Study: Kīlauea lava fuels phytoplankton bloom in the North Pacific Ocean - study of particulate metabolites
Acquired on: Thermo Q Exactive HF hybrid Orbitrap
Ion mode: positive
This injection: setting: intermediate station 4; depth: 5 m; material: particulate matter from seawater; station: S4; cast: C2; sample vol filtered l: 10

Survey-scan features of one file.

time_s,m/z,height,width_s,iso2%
594,169.0089,6.9e4,35,-
594,102.0258,5.9e4,18,-
595,267.1721,4.0e4,3,-
595,102.0917,8.0e4,7,-
595,222.5959,6.3e4,11,-
595,113.0600,4.0e4,9,-
596,123.0406,9.5e5,5,-
596,154.0050,6.4e4,279,-
597,257.2112,6.2e4,3,-
597,276.9132,1.5e5,454,-
599,95.0444,2.9e5,7,-
599,295.1905,1.2e5,3,-
599,277.1801,1.3e5,3,-
599,174.0336,7.4e4,327,-
599,141.9836,5.7e4,3,-
600,123.0406,8.9e5,2,-
601,237.1486,5.1e4,4,-
601,123.0406,9.3e5,7,-
601,158.9811,2.2e5,650,-
601,141.9836,4.8e4,4,-
601,274.0356,4.8e4,4,-
602,188.5635,1.8e5,10,-
602,198.0172,4.5e4,5,-
602,302.3055,2.0e5,3,-
602,315.1957,1.1e5,2,-
603,295.2270,1.2e5,5,-
603,156.9841,7.1e5,670,-
603,277.2164,6.4e4,9,-
604,95.0497,1.4e5,30,-
604,102.0918,7.1e4,5,-
605,95.0444,3.1e5,11,-
605,494.8122,4.3e4,3,-
605,90.0089,3.9e4,3,-
605,141.9835,6.1e4,2,-
605,131.0351,5.0e4,9,-
605,279.1593,3.9e5,3,-
605,190.0500,1.5e5,3,-
605,167.0339,9.8e4,3,-
606,111.0205,6.6e5,2,-
606,200.9913,4.5e4,16,-
606,141.9834,5.7e4,2,-
606,176.9917,4.0e4,151,-
607,291.1931,5.6e4,3,-
607,160.0305,4.0e4,34,-
607,269.2113,8.6e5,3,-
607,155.1067,2.9e5,3,-
607,223.2058,2.3e5,3,-
607,251.2007,1.5e5,3,-
607,124.0414,1.2e5,64,-
607,209.0768,8.5e4,88,-
607,111.5381,5.5e4,2,-
607,215.6226,4.6e4,3,-
608,156.9907,2.1e5,3,-
609,184.0374,7.5e4,243,-
609,255.2320,7.3e4,4,-
609,141.9835,6.3e4,2,-
609,222.5944,5.9e4,13,-
609,146.5187,5.3e4,3,-
609,102.0258,5.3e4,8,-
609,349.2739,6.3e4,2,-
609,198.0171,4.6e4,5,-
610,111.0206,6.5e5,10,-
610,102.0918,6.9e4,7,-
611,102.0258,5.5e4,16,-
611,239.1643,5.9e4,3,-
612,342.1917,4.6e4,5,-
612,258.2793,1.4e5,3,-
613,141.9836,6.6e4,7,-
613,325.2376,5.5e5,3,-
613,347.2195,6.6e4,3,-
613,307.2270,2.7e5,3,-
613,370.2955,5.2e4,3,-
613,289.2164,4.7e4,3,-
614,188.5635,1.5e5,11,-
615,221.1174,2.7e5,3,-
615,156.9907,2.3e5,8,-
615,147.0441,1.5e5,3,-
615,165.0548,7.6e4,3,-
616,103.9559,2.1e5,26,-
616,259.1694,7.5e4,3,-
616,219.6071,6.1e4,3,-
616,240.1203,5.2e4,3,-
616,203.1068,4.1e4,3,-
616,123.0406,8.8e5,11,-
617,301.2164,4.3e4,3,-
617,156.9907,2.2e5,2,-
618,212.0324,9.4e4,287,-
618,303.8839,8.1e4,7,-
618,111.0206,6.4e5,4,-
618,399.2510,9.3e4,3,-
618,167.5485,6.0e4,8,-
618,200.9911,4.5e4,5,-
618,198.0172,4.5e4,3,-
619,188.5635,1.3e5,2,-
619,102.0917,6.5e4,3,-
619,102.0426,5.1e4,25,-
619,123.0406,9.3e5,2,-
620,307.2269,9.9e4,4,-
620,322.2954,7.1e4,3,-
620,327.2506,4.2e4,3,-
620,305.2687,5.4e4,4,-
620,261.2426,4.2e4,4,-
620,200.9912,4.5e4,6,-
621,111.0206,6.3e5,6,-
621,129.5358,4.1e4,17,-
621,163.0754,9.7e4,3,-
622,188.5635,1.4e5,3,-
622,123.0406,8.9e5,3,-
623,181.0478,1.6e5,332,-
623,301.2164,9.4e4,4,-
624,188.5635,1.3e5,3,-
624,293.1749,9.6e4,3,-
624,102.0917,7.4e4,6,-
624,183.9886,5.7e4,20,-
624,268.8814,5.6e4,124,-
624,272.2303,4.3e4,5,-
625,271.2269,2.5e5,4,-
625,111.0205,5.9e5,1,-
626,156.9907,2.0e5,2,-
626,188.5635,1.8e5,6,-
626,222.5957,5.8e4,8,-
627,106.0292,7.5e4,28,-
627,169.0088,5.4e4,2,-
628,111.0206,6.5e5,5,-
628,156.9907,2.1e5,4,-
628,141.9836,5.6e4,12,-
629,249.1851,1.8e5,4,-
629,169.0088,5.9e4,2,-
629,200.9913,4.4e4,19,-
630,321.2427,5.3e5,3,-
630,242.2844,2.4e5,4,-
631,235.1694,4.7e5,4,-
631,99.0142,4.3e4,2,-
631,102.0258,5.2e4,10,-
633,168.9607,7.9e4,251,-
633,316.3212,6.4e4,3,-
633,222.5964,5.3e4,2,-
633,195.0317,5.0e4,34,-
633,317.2114,6.6e4,3,-
634,111.0206,7.8e5,6,-
634,141.9836,7.4e4,6,-
634,170.4694,6.3e4,4,-
634,156.9907,2.9e5,6,-
634,303.8839,2.0e5,2,-
634,209.0768,8.8e4,17,-
634,494.8121,6.3e4,3,-
634,535.8388,6.3e4,3,-
634,270.9100,5.9e4,2,-
634,228.9333,5.5e4,2,-
634,102.0258,5.2e4,6,-
635,327.0782,4.2e5,3,-
635,102.0917,7.8e4,8,-
635,198.0171,5.5e4,8,-
635,188.5635,1.8e5,7,-
635,326.1968,6.3e4,3,-
635,111.0204,6.8e5,1,-
635,309.9080,1.1e5,270,-
635,167.5485,7.3e4,21,-
635,222.5947,6.0e4,7,-
636,169.0088,6.2e4,5,-
636,111.0206,7.2e5,4,-
636,123.0406,8.6e5,2,-
636,141.9836,5.3e4,4,-
637,131.0351,5.0e4,3,-
637,112.0375,4.0e4,28,-
637,156.9907,2.0e5,1,-
638,321.2426,4.6e5,3,-
638,126.5423,5.5e4,14,-
638,123.0406,8.9e5,5,-
638,156.9907,2.0e5,2,-
638,95.0496,1.4e5,15,-
638,316.3212,8.9e4,3,-
639,111.5411,2.8e5,207,-
639,102.0917,8.0e4,8,-
639,129.5551,7.4e4,187,-
640,123.5507,1.0e5,225,-
640,366.1395,4.1e4,6,-
640,111.0206,6.1e5,4,-
641,163.0754,4.9e5,7,-
641,123.0459,2.8e5,396,-
641,343.1542,2.2e5,7,-
641,278.9103,1.0e5,231,-
641,388.2120,7.2e4,4,-
641,361.1840,4.0e4,5,-
641,156.9907,1.9e5,3,-
641,365.1362,1.9e5,7,-
641,111.0206,6.0e5,1,-
642,360.1806,1.7e5,5,-
642,105.0339,7.7e4,7,-
642,111.0205,6.9e5,2,-
642,214.9862,7.4e4,6,-
643,156.9906,2.1e5,5,-
643,183.9880,4.8e4,2,-
643,129.5358,4.3e4,6,-
643,123.0406,8.3e5,5,-
644,279.1592,2.5e5,7,-
644,188.5634,1.8e5,5,-
644,319.9369,4.1e4,53,-
644,102.0426,4.6e4,7,-
644,307.9109,1.2e5,258,-
644,102.0258,4.4e4,7,-
644,200.9900,4.0e4,6,-
645,131.0351,4.5e4,7,-
645,111.0233,4.2e4,5,-
645,169.0088,5.7e4,20,-
645,475.2975,5.6e4,3,-
646,95.0496,1.1e5,3,-
646,336.3109,5.3e4,3,-
647,275.2582,5.3e4,4,-
648,111.0206,6.1e5,8,-
649,99.0141,3.8e4,2,-
649,123.0406,8.0e5,3,-
649,156.9907,2.2e5,3,-
650,102.0422,5.0e4,2,-
650,214.9832,4.9e4,8,-
650,494.8120,4.4e4,9,-
650,156.9907,2.4e5,2,-
650,111.5381,4.6e4,5,-
651,222.5945,6.2e4,17,-
652,123.0406,8.5e5,2,-
652,131.0350,4.8e4,8,-
653,112.5197,3.8e4,3,-
653,156.9907,2.3e5,2,-
654,95.0496,1.3e5,50,-
654,102.0917,8.8e4,12,-
654,150.1278,6.9e4,5,-
654,131.0350,5.2e4,3,-
656,232.1698,5.1e4,3,-
657,123.0406,8.8e5,25,-
657,99.0141,4.1e4,7,-
657,200.9913,4.7e4,5,-
657,156.9907,2.7e5,2,-
657,183.9886,6.3e4,20,-
657,327.8773,4.4e4,24,-
658,335.1255,2.2e5,3,-
658,358.2015,2.0e5,3,-
658,205.0861,1.8e5,3,-
658,343.0967,6.1e4,4,-
658,169.0089,5.8e4,10,-
658,397.0961,5.0e4,3,-
658,91.0548,5.5e5,3,-
658,190.0500,2.3e5,3,-
658,214.9863,9.0e4,39,-
658,198.0171,6.8e4,8,-
658,121.0287,4.9e4,3,-
658,330.1701,4.1e4,4,-
658,102.0261,4.0e4,3,-
659,246.9546,6.9e4,8,-
659,438.3793,4.7e4,4,-
659,131.0351,4.9e4,8,-
659,102.0424,4.9e4,10,-
659,214.9833,4.3e4,27,-
660,197.0203,9.7e4,25,-
660,111.5380,4.1e4,4,-
660,112.5198,3.9e4,4,-
660,394.3531,7.6e4,4,-
660,554.2570,5.3e4,6,-
660,350.3268,5.7e4,5,-
660,519.2199,5.5e4,6,-
660,292.9594,5.1e4,118,-
661,355.2821,4.5e4,6,-
661,188.5635,1.2e5,2,-
662,254.9862,4.6e4,9,-
662,123.5454,1.3e5,309,-
662,244.9575,1.1e5,8,-
662,185.9648,4.0e4,9,-
662,190.9827,8.1e4,6,-
662,266.8842,7.3e4,8,-
662,133.5302,5.6e4,4,-
662,285.9840,4.8e4,2,-
662,226.9913,4.1e4,9,-
663,141.9836,1.0e5,13,-
663,111.5223,1.0e5,5,-
663,345.8608,8.1e4,2,-
663,303.8839,5.1e5,4,-
663,215.9834,1.5e5,12,-
663,270.9100,1.4e5,4,-
663,324.3972,5.9e4,4,-
663,111.5195,5.6e4,10,-
663,90.5075,4.9e4,9,-
663,304.3849,6.9e4,4,-
663,209.0768,6.7e4,35,-
663,156.9907,3.4e5,5,-
663,287.3970,1.4e5,4,-
663,302.8862,1.1e5,4,-
663,108.0233,1.1e5,15,-
663,113.5177,6.5e4,4,-
663,611.7398,5.3e4,4,-
663,286.3993,4.4e4,5,-
663,114.5168,4.0e4,4,-
663,512.8227,4.0e4,3,-
663,285.3998,3.8e4,7,-
664,228.9332,2.5e5,4,-
664,535.8388,2.3e5,5,-
664,494.8121,2.1e5,4,-
664,188.5635,1.4e5,8,-
664,170.4694,1.1e5,9,-
664,102.0918,7.8e4,10,-
664,531.8444,5.7e4,4,-
664,133.0330,4.4e4,2,-
664,492.8168,3.9e4,4,-
664,124.0412,1.0e5,2,-
664,330.3368,1.0e5,4,-
665,212.4462,4.6e4,4,-
665,199.9881,7.5e5,95,-
665,111.5380,4.6e4,7,-
665,508.8284,4.2e4,5,-
665,227.9354,4.0e4,3,-
665,102.0269,6.3e4,7,-
666,124.5438,4.0e5,390,-
666,324.8431,7.7e4,296,-
666,111.0236,4.0e4,6,-
667,122.5571,5.2e4,7,-
667,102.0917,6.2e4,2,-
668,156.9907,1.9e5,4,-
668,147.0309,3.9e5,484,-
668,102.0414,8.2e4,11,-
668,144.9958,4.7e4,15,-
669,535.8384,6.0e4,2,-
671,111.0206,5.8e5,2,-
671,156.9906,1.9e5,2,-
671,188.5634,1.2e5,2,-
671,124.0413,1.1e5,14,-
671,102.0917,8.5e4,10,-
671,131.0350,4.3e4,3,-
671,334.8718,3.9e4,92,-
672,156.9907,1.9e5,5,-
672,349.2738,1.2e5,3,-
674,141.9836,6.0e4,16,-
674,111.0206,6.3e5,5,-
674,222.5941,5.8e4,11,-
674,169.0088,5.7e4,25,-
674,99.0141,3.8e4,3,-
675,122.5574,4.3e4,8,-
675,188.5635,1.3e5,5,-
676,299.2582,5.7e4,8,-
676,102.0273,4.9e4,2,-
676,111.5380,4.2e4,7,-
676,131.0351,4.4e4,5,-
676,200.9911,4.0e4,2,-
677,156.9906,1.7e5,2,-
677,188.5634,1.2e5,2,-
678,156.9907,1.7e5,4,-
679,111.0206,5.5e5,5,-
679,225.0296,2.3e5,490,-
679,452.3948,6.9e4,5,-
679,124.0414,1.1e5,5,-
679,328.8371,5.5e4,160,-
679,183.9882,3.9e4,3,-
680,122.5369,4.2e4,10,-
681,123.0406,8.7e5,5,-
682,102.0917,8.0e4,5,-
682,111.0205,6.1e5,1,-
682,408.3686,1.6e5,4,-
682,391.3419,6.2e4,5,-
682,413.3239,4.8e4,5,-
682,156.9906,1.9e5,2,-
682,183.9884,4.1e4,3,-
683,123.0406,8.4e5,2,-
683,364.3422,6.9e4,5,-
683,369.2978,4.9e4,5,-
684,111.0206,5.6e5,3,-
684,156.9907,1.7e5,3,-
684,124.0413,1.1e5,11,-
684,494.8118,6.7e4,3,-
684,228.9332,5.4e4,1,-
685,123.5475,4.8e4,8,-
685,183.9885,4.3e4,2,-
686,199.0140,1.5e5,348,-
686,311.9049,4.7e4,133,-
686,190.0583,3.9e4,5,-
687,102.0410,7.8e4,30,-
688,209.0768,7.3e4,20,-
688,188.5634,1.5e5,13,-
688,167.5485,6.3e4,10,-
688,131.0351,5.0e4,14,-
688,111.5380,4.1e4,13,-
688,369.1251,3.9e4,3,-
688,156.9906,1.7e5,2,-
688,326.8401,9.7e4,277,-
688,141.9835,4.8e4,3,-
690,156.9906,1.6e5,1,-
690,141.9835,5.0e4,1,-
691,111.0206,6.0e5,6,-
691,313.2738,6.5e4,4,-
691,246.6591,1.6e5,3,-
691,188.5635,1.4e5,18,-
691,91.0296,1.2e5,130,-
691,415.2368,5.6e4,3,-
691,331.2843,1.2e5,3,-
691,226.1458,8.5e4,4,-
692,156.9906,1.9e5,2,-
692,218.1572,3.9e4,12,-
692,214.9862,6.6e4,11,-
692,466.4106,5.2e4,4,-
692,129.0405,4.6e4,238,-
692,102.0917,9.1e4,11,-
693,123.0406,8.1e5,20,-
693,156.9907,1.8e5,2,-
693,200.9902,3.9e4,9,-
